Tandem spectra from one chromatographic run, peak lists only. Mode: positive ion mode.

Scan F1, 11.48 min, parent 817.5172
353.270, int 21
433.272, int 9
579.271, int 51
587.736, int 9
591.497, int 100
592.498, int 29
593.499, int 13
634.595, int 11
678.094, int 10
728.558, int 9
782.381, int 12
799.520, int 9
813.651, int 79
814.649, int 49
814.907, int 15
815.617, int 25
815.794, int 33
815.929, int 12

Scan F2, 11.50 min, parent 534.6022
239.239, int 14
262.254, int 9
267.272, int 19
268.317, int 8
270.326, int 23
284.323, int 24
285.337, int 10
296.330, int 7
298.352, int 64
299.359, int 7
312.351, int 7
457.534, int 9
487.305, int 8
513.931, int 10
530.527, int 10
531.377, int 10
532.365, int 7
534.596, int 100

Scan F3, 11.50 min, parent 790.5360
224.150, int 17
236.152, int 25
290.214, int 22
387.244, int 17
393.895, int 19
496.376, int 33
514.401, int 100
542.304, int 17
566.057, int 24
590.057, int 21
759.708, int 19
776.645, int 95
777.643, int 27
786.649, int 17
787.606, int 39
788.586, int 19
788.640, int 17
788.826, int 26

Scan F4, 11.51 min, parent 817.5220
241.142, int 13
335.265, int 13
353.273, int 23
462.401, int 14
579.284, int 22
589.469, int 13
590.506, int 14
591.501, int 80
592.500, int 41
593.488, int 13
728.876, int 17
730.580, int 13
813.634, int 100
814.636, int 58
815.101, int 26
815.579, int 20
815.794, int 41
817.522, int 45

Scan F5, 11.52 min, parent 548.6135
239.255, int 8
253.256, int 35
254.253, int 13
267.268, int 29
281.256, int 9
284.337, int 8
296.344, int 7
298.351, int 12
305.182, int 7
326.407, int 7
343.166, int 8
441.319, int 7
485.379, int 10
545.387, int 14
545.497, int 9
546.324, int 7
546.602, int 32
548.613, int 100

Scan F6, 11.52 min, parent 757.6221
319.212, int 11
443.330, int 10
465.422, int 10
584.419, int 10
607.040, int 15
609.776, int 10
684.017, int 13
736.612, int 19
744.916, int 10
751.857, int 12
753.955, int 12
754.101, int 17
754.530, int 13
754.716, int 24
755.006, int 13
755.255, int 15
755.597, int 49
757.616, int 100

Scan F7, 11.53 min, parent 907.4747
351.302, int 22
474.307, int 21
536.323, int 24
563.346, int 26
583.256, int 35
584.307, int 23
632.493, int 22
682.051, int 27
811.860, int 23
839.495, int 100
840.501, int 40
841.501, int 45
842.568, int 23
851.250, int 28
863.569, int 27
868.315, int 26
899.833, int 25
907.466, int 28

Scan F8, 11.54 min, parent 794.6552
210.100, int 6
236.150, int 39
237.156, int 14
238.152, int 8
498.369, int 12
514.404, int 81
515.422, int 13
775.514, int 9
776.639, int 100
777.647, int 70
778.645, int 17
790.530, int 6
790.793, int 17
791.084, int 9
791.576, int 16
791.729, int 7
792.641, int 86
794.652, int 23

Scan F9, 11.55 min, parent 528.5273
268.300, int 3
270.316, int 4
271.325, int 4
298.338, int 3
299.359, int 2
300.352, int 3
523.598, int 22
524.603, int 100
525.607, int 95
526.612, int 8
528.530, int 8

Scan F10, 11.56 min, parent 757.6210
252.174, int 12
385.327, int 9
405.338, int 10
516.405, int 11
541.339, int 14
564.512, int 11
571.591, int 12
645.788, int 10
686.904, int 11
744.621, int 10
753.501, int 19
753.622, int 17
753.758, int 22
754.071, int 10
754.260, int 25
754.616, int 22
755.589, int 49
757.621, int 100

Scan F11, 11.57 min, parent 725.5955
437.217, int 1
441.345, int 2
456.349, int 2
459.288, int 2
489.306, int 2
500.737, int 2
548.616, int 2
583.356, int 2
673.670, int 2
685.430, int 2
686.436, int 2
705.489, int 2
711.393, int 2
721.868, int 2
722.082, int 2
722.728, int 3
723.628, int 6
725.592, int 100

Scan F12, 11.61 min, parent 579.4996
265.266, int 3
267.271, int 11
268.265, int 3
269.310, int 5
277.159, int 3
296.332, int 7
298.354, int 8
306.966, int 5
309.204, int 4
312.308, int 4
342.363, int 3
488.883, int 4
506.946, int 4
548.616, int 9
576.560, int 3
577.382, int 5
577.602, int 3
579.496, int 100

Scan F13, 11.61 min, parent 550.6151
227.118, int 4
253.257, int 7
254.264, int 4
267.274, int 8
284.336, int 4
296.334, int 9
297.342, int 3
298.348, int 14
299.344, int 4
313.173, int 3
325.371, int 3
356.735, int 3
425.330, int 3
522.391, int 4
546.603, int 6
548.365, int 5
548.613, int 100
550.618, int 77

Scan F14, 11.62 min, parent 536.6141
270.318, int 1
284.333, int 3
285.337, int 1
296.332, int 1
298.348, int 4
299.351, int 1
534.597, int 2
536.615, int 100

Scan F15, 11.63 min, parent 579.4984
267.271, int 9
281.303, int 3
296.173, int 3
298.346, int 5
308.352, int 3
312.341, int 3
356.362, int 3
457.521, int 3
515.551, int 3
533.449, int 3
548.612, int 9
571.683, int 3
576.395, int 3
576.518, int 3
576.568, int 3
576.618, int 4
577.537, int 3
579.499, int 100

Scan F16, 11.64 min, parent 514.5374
217.106, int 13
229.874, int 7
255.301, int 8
285.348, int 10
323.224, int 7
422.473, int 19
427.317, int 10
449.187, int 7
457.521, int 7
459.309, int 8
491.140, int 7
494.976, int 8
509.585, int 20
510.586, int 49
511.578, int 23
512.480, int 15
512.589, int 7
514.534, int 100

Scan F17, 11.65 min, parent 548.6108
150.144, int 3
253.257, int 11
267.274, int 4
270.315, int 4
284.331, int 5
296.341, int 4
297.348, int 3
298.351, int 7
312.345, int 2
329.038, int 2
386.817, int 2
474.348, int 2
492.512, int 3
530.479, int 2
545.412, int 3
546.402, int 2
546.589, int 9
548.611, int 100

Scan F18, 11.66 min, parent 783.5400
150.131, int 13
283.268, int 44
314.268, int 14
319.214, int 13
324.268, int 12
501.283, int 34
502.277, int 18
503.307, int 13
567.029, int 13
609.728, int 15
638.471, int 13
746.518, int 14
780.312, int 11
780.540, int 15
780.740, int 33
781.195, int 14
781.701, int 23
783.543, int 100

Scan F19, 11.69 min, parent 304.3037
211.155, int 4
212.242, int 21
213.242, int 18
217.990, int 11
233.113, int 9
250.113, int 6
262.150, int 11
289.162, int 15
304.299, int 100

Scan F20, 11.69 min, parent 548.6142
225.220, int 2
253.250, int 3
267.277, int 3
271.322, int 3
284.339, int 3
294.300, int 3
296.338, int 5
298.346, int 12
312.328, int 4
338.236, int 3
386.830, int 3
484.495, int 3
545.405, int 5
545.532, int 7
546.452, int 4
546.598, int 8
546.975, int 3
548.611, int 100

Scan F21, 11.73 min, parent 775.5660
304.247, int 7
380.985, int 12
417.765, int 7
463.416, int 8
654.320, int 12
659.680, int 9
689.513, int 8
711.631, int 10
755.690, int 7
771.313, int 12
771.757, int 8
771.879, int 12
772.212, int 8
772.509, int 7
772.653, int 15
773.049, int 9
773.671, int 7
775.560, int 100

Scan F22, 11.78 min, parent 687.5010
149.021, int 5
274.143, int 5
277.223, int 8
291.247, int 7
332.341, int 5
359.099, int 5
511.305, int 6
530.376, int 7
566.634, int 6
613.796, int 9
629.562, int 6
682.580, int 10
683.214, int 7
683.581, int 23
684.592, int 22
685.452, int 6
685.579, int 10
687.507, int 100

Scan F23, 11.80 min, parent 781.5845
239.240, int 5
341.291, int 5
497.310, int 16
498.304, int 6
519.321, int 5
525.335, int 5
578.470, int 5
591.405, int 6
664.929, int 5
777.582, int 6
778.099, int 6
778.782, int 6
779.026, int 5
779.298, int 6
779.535, int 6
779.783, int 10
780.027, int 6
781.584, int 100

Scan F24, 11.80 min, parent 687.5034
150.128, int 6
304.247, int 5
317.009, int 5
376.333, int 9
383.103, int 5
445.251, int 8
588.417, int 6
605.439, int 5
649.649, int 6
682.572, int 11
683.584, int 19
684.434, int 6
684.633, int 9
684.941, int 7
685.250, int 7
685.423, int 13
685.626, int 12
687.504, int 100

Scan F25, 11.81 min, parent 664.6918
226.197, int 7
283.257, int 9
296.338, int 11
311.314, int 8
326.169, int 6
394.414, int 7
424.318, int 6
439.219, int 8
548.602, int 7
549.587, int 6
551.322, int 8
590.599, int 6
660.466, int 6
661.480, int 7
661.637, int 9
662.444, int 11
662.725, int 26
664.697, int 100

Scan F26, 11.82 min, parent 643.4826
150.152, int 4
219.215, int 2
266.293, int 3
267.283, int 4
289.227, int 4
291.192, int 2
445.332, int 3
447.352, int 3
501.393, int 3
509.576, int 3
543.522, int 3
550.556, int 4
638.438, int 3
639.556, int 14
640.564, int 15
641.446, int 5
641.588, int 10
643.479, int 100

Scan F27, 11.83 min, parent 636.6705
212.203, int 8
270.325, int 7
283.252, int 6
296.338, int 6
311.308, int 7
312.328, int 5
423.347, int 5
463.265, int 6
520.588, int 16
545.858, int 6
573.300, int 6
596.426, int 6
633.325, int 5
633.468, int 7
633.821, int 10
634.478, int 9
634.672, int 42
636.665, int 100

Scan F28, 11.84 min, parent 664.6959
175.156, int 10
239.236, int 7
283.273, int 11
300.335, int 9
311.299, int 8
332.330, int 10
394.389, int 10
440.221, int 8
520.589, int 11
521.581, int 9
548.620, int 18
549.630, int 22
622.242, int 11
634.418, int 8
662.445, int 14
662.718, int 46
662.925, int 9
664.697, int 100

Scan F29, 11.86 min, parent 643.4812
150.144, int 6
272.099, int 5
293.132, int 7
293.306, int 5
311.291, int 7
313.263, int 5
371.170, int 6
374.293, int 5
386.354, int 4
506.530, int 4
638.922, int 4
639.549, int 22
640.570, int 21
640.921, int 6
641.355, int 4
641.588, int 28
641.904, int 5
643.480, int 100

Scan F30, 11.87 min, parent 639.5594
240.242, int 7
311.292, int 6
356.350, int 7
361.277, int 7
398.361, int 6
424.056, int 5
472.213, int 5
520.572, int 6
521.581, int 8
550.559, int 5
556.002, int 5
625.794, int 9
636.424, int 10
636.665, int 37
637.350, int 5
637.543, int 80
637.669, int 36
639.559, int 100

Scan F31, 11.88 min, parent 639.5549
270.315, int 4
311.303, int 3
381.296, int 3
412.376, int 3
488.953, int 4
492.780, int 4
496.225, int 3
520.577, int 4
549.617, int 3
553.030, int 4
560.052, int 3
570.586, int 3
584.773, int 4
635.517, int 4
636.674, int 20
637.541, int 100
637.659, int 19
639.556, int 62

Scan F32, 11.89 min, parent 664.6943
283.273, int 8
311.298, int 7
324.280, int 7
330.288, int 7
383.153, int 7
408.450, int 9
512.574, int 10
520.586, int 12
547.423, int 9
548.604, int 16
550.604, int 7
551.651, int 7
553.345, int 8
569.399, int 10
574.544, int 14
662.448, int 11
662.715, int 29
664.700, int 100

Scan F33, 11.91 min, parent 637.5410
232.102, int 1
239.127, int 1
255.250, int 1
283.273, int 1
290.247, int 1
298.355, int 1
380.375, int 1
385.415, int 1
443.343, int 1
457.357, int 1
579.482, int 2
585.421, int 1
625.953, int 1
634.426, int 1
634.689, int 7
635.365, int 2
635.554, int 3
637.539, int 100

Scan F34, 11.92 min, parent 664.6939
283.263, int 6
296.334, int 10
298.349, int 6
351.302, int 7
394.376, int 12
396.215, int 7
439.202, int 7
477.491, int 6
501.507, int 8
548.603, int 17
549.606, int 12
552.358, int 7
625.778, int 8
647.587, int 6
650.657, int 7
660.990, int 7
662.729, int 19
664.694, int 100

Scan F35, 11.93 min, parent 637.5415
264.260, int 1
298.349, int 1
310.314, int 1
312.305, int 1
381.296, int 3
383.315, int 1
409.842, int 1
455.342, int 1
456.798, int 1
520.581, int 1
573.193, int 1
618.543, int 1
630.474, int 1
634.395, int 1
634.677, int 2
635.439, int 1
635.687, int 2
637.540, int 100

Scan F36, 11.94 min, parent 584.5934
296.330, int 6
298.356, int 2
299.352, int 3
299.749, int 1
311.956, int 2
314.347, int 2
326.297, int 1
332.297, int 1
333.342, int 1
334.296, int 2
362.344, int 2
530.420, int 2
548.613, int 23
549.622, int 6
580.623, int 1
581.632, int 2
582.626, int 7
584.594, int 100

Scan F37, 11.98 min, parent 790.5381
341.114, int 25
361.253, int 28
434.024, int 33
504.567, int 29
514.396, int 100
515.417, int 28
614.478, int 51
615.471, int 59
702.157, int 27
769.496, int 54
770.518, int 27
776.635, int 82
777.660, int 26
786.677, int 31
787.571, int 34
788.530, int 82
788.803, int 38
788.914, int 32

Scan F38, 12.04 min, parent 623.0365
245.939, int 8
274.934, int 7
287.950, int 12
289.947, int 12
311.951, int 8
331.950, int 9
393.968, int 18
413.977, int 19
415.975, int 12
455.989, int 17
475.994, int 22
477.993, int 37
540.006, int 79
541.010, int 7
558.018, int 31
559.027, int 8
621.424, int 10
623.033, int 100

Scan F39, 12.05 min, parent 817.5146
230.996, int 2
249.007, int 6
313.275, int 5
353.264, int 7
354.267, int 4
579.283, int 13
580.285, int 3
589.476, int 8
590.483, int 4
591.498, int 100
592.502, int 31
593.506, int 4
604.491, int 2
633.527, int 3
651.503, int 3
815.514, int 6
815.655, int 4
817.512, int 26

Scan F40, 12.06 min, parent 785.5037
309.013, int 22
325.866, int 27
433.235, int 27
516.072, int 22
546.588, int 31
575.487, int 28
613.486, int 100
614.492, int 41
615.497, int 34
630.074, int 28
692.495, int 24
770.515, int 35
774.325, int 22
782.662, int 24
782.829, int 24
783.202, int 33
783.622, int 51
785.505, int 42

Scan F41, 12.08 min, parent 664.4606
221.125, int 6
351.960, int 5
394.199, int 5
396.214, int 7
420.195, int 5
421.722, int 5
437.271, int 6
438.215, int 5
439.205, int 7
471.700, int 5
490.307, int 8
506.286, int 5
547.363, int 8
622.047, int 15
644.541, int 6
661.444, int 6
662.443, int 35
664.459, int 100

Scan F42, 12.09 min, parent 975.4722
230.125, int 7
270.993, int 7
583.262, int 19
637.392, int 6
648.366, int 6
701.364, int 6
783.513, int 6
837.478, int 10
839.501, int 100
840.501, int 34
840.811, int 6
841.504, int 9
842.528, int 6
907.483, int 11
908.484, int 6
958.527, int 6
963.467, int 6
973.270, int 6

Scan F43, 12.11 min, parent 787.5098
195.007, int 52
319.226, int 15
396.912, int 13
427.779, int 16
449.147, int 13
484.271, int 15
575.516, int 22
597.472, int 24
613.490, int 100
614.484, int 45
615.496, int 51
620.749, int 16
741.215, int 15
756.513, int 13
769.503, int 58
783.826, int 22
785.498, int 50
787.512, int 30

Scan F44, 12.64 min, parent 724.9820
457.889, int 23
562.008, int 28
582.025, int 34
599.743, int 16
600.040, int 21
602.029, int 30
609.414, int 22
639.873, int 16
656.230, int 16
672.702, int 24
681.943, int 27
683.944, int 50
701.972, int 100
703.968, int 49
704.981, int 23
711.961, int 38
712.994, int 21
713.963, int 18

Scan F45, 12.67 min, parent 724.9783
446.867, int 17
455.995, int 14
467.432, int 15
509.030, int 15
510.786, int 14
512.242, int 14
515.146, int 14
556.107, int 14
563.724, int 14
575.224, int 14
593.003, int 17
599.244, int 15
599.946, int 15
613.244, int 16
680.753, int 16
701.962, int 84
703.956, int 100
711.962, int 44

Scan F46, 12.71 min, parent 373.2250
269.948, int 13
282.855, int 16
285.951, int 20
299.683, int 17
302.360, int 12
306.843, int 14
308.920, int 12
318.867, int 33
319.868, int 14
331.210, int 17
336.872, int 45
337.880, int 14
347.905, int 12
351.326, int 14
353.972, int 14
354.889, int 100
355.887, int 22
356.868, int 20

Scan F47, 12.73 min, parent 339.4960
206.897, int 27
222.987, int 42
239.877, int 31
258.956, int 46
260.909, int 97
270.940, int 28
276.936, int 33
277.911, int 60
278.912, int 34
280.948, int 41
292.964, int 43
294.923, int 100
295.917, int 46
296.913, int 60
300.968, int 30
312.928, int 64
313.930, int 30
314.928, int 30

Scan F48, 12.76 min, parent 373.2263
164.933, int 21
205.095, int 19
269.864, int 23
274.851, int 16
279.989, int 17
281.913, int 15
291.900, int 15
295.351, int 16
307.984, int 15
312.891, int 21
318.858, int 22
335.381, int 20
336.886, int 24
337.873, int 15
339.245, int 17
354.889, int 100
355.888, int 35
356.877, int 34

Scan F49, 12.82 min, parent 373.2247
193.949, int 19
262.853, int 21
273.852, int 20
278.934, int 23
282.930, int 20
292.881, int 20
318.863, int 54
319.860, int 21
333.947, int 19
334.896, int 22
336.878, int 32
338.874, int 19
340.396, int 19
346.870, int 44
348.869, int 21
354.884, int 100
355.892, int 40
356.889, int 62

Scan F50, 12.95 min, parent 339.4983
201.053, int 29
222.981, int 37
242.908, int 31
251.850, int 27
258.940, int 65
259.910, int 31
260.900, int 27
276.906, int 79
277.911, int 56
278.909, int 42
293.994, int 29
294.922, int 100
295.922, int 40
296.922, int 33
300.967, int 39
312.927, int 97
314.933, int 56
317.891, int 28

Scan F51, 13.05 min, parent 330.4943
199.853, int 24
227.896, int 21
232.977, int 17
242.913, int 20
245.896, int 26
252.863, int 19
252.954, int 21
258.899, int 19
260.965, int 27
263.912, int 100
264.905, int 17
268.902, int 30
273.890, int 23
275.866, int 24
281.923, int 24
282.909, int 18
287.909, int 38
308.912, int 27

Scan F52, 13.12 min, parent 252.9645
183.961, int 22
187.934, int 16
192.877, int 15
203.935, int 27
212.928, int 18
213.887, int 26
216.936, int 20
217.040, int 16
218.945, int 19
232.938, int 17
233.941, int 20
234.955, int 41
235.992, int 100
237.990, int 45
238.989, int 18
248.996, int 19
251.018, int 34
252.961, int 54

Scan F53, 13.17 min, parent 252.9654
167.926, int 20
185.981, int 14
186.942, int 18
191.939, int 20
194.900, int 18
208.929, int 14
212.984, int 16
215.039, int 20
217.040, int 21
234.954, int 33
235.992, int 66
236.996, int 17
237.987, int 54
239.048, int 14
239.993, int 35
240.994, int 16
251.021, int 100
251.133, int 15

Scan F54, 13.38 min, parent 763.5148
153.127, int 6
241.232, int 7
251.239, int 6
252.219, int 5
261.220, int 5
279.232, int 16
313.273, int 16
314.272, int 5
353.272, int 7
362.222, int 5
380.003, int 5
473.710, int 5
506.243, int 5
527.049, int 5
591.499, int 100
592.512, int 34
593.520, int 14
635.382, int 5

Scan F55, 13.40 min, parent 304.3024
212.235, int 19
213.240, int 5
289.162, int 4
302.127, int 2
304.301, int 100

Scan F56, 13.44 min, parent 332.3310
208.846, int 2
220.131, int 7
240.270, int 100
241.274, int 35
241.747, int 2
252.184, int 8
260.214, int 2
272.257, int 3
289.151, int 6
298.779, int 7
312.283, int 4
330.230, int 6
330.339, int 7
330.763, int 7

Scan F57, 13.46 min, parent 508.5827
240.233, int 2
262.202, int 2
270.323, int 6
284.154, int 2
284.329, int 3
298.339, int 4
299.355, int 2
303.180, int 2
308.095, int 2
328.344, int 2
391.294, int 2
451.419, int 2
457.807, int 2
466.371, int 2
498.386, int 2
498.898, int 2
506.568, int 3
508.584, int 100

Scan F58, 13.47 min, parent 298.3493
187.226, int 10
209.021, int 10
236.042, int 8
238.123, int 8
240.272, int 7
272.163, int 8
296.232, int 8
296.331, int 8
298.349, int 100

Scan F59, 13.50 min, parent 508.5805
239.244, int 1
254.284, int 2
268.291, int 2
270.315, int 3
270.839, int 1
282.312, int 1
284.342, int 4
337.275, int 1
358.194, int 1
385.282, int 1
386.930, int 2
449.809, int 1
457.930, int 2
505.329, int 1
505.449, int 1
505.907, int 1
506.291, int 2
508.582, int 100

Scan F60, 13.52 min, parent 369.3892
207.081, int 5
240.183, int 10
281.720, int 3
317.293, int 8
324.154, int 2
324.328, int 100
324.957, int 3
325.332, int 56
326.331, int 4
327.237, int 3
330.334, int 6
331.355, int 4
332.237, int 3
344.786, int 9
366.335, int 3

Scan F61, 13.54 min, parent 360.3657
213.114, int 8
237.101, int 8
240.262, int 8
241.261, int 8
267.274, int 10
268.303, int 30
269.310, int 8
271.238, int 3
272.110, int 4
297.173, int 8
314.291, int 11
355.725, int 3
358.121, int 6
358.278, int 7
358.375, int 8
360.364, int 100

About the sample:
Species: Cyanobacteria
MS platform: microTOF LC
Preparation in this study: Crude extracts and 75% and 100% MeOH fractions after C8 chromatography; analysed by LC-MS on a microTOF LC instrument.
Study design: Extracts of freshwater cyanobacteria strains from a culture collection were profiled by LC-MS. Crude extracts and selected fractions (75% and 100% MeOH) after C8 chromatography were analysed. No explicit comparison is designed.
Method: microTOF LC
Setting: freshwater
Material: culture extract
Project: Freshwater Cyanobacteria Crudes and Fractions University of Hawaii at Manoa
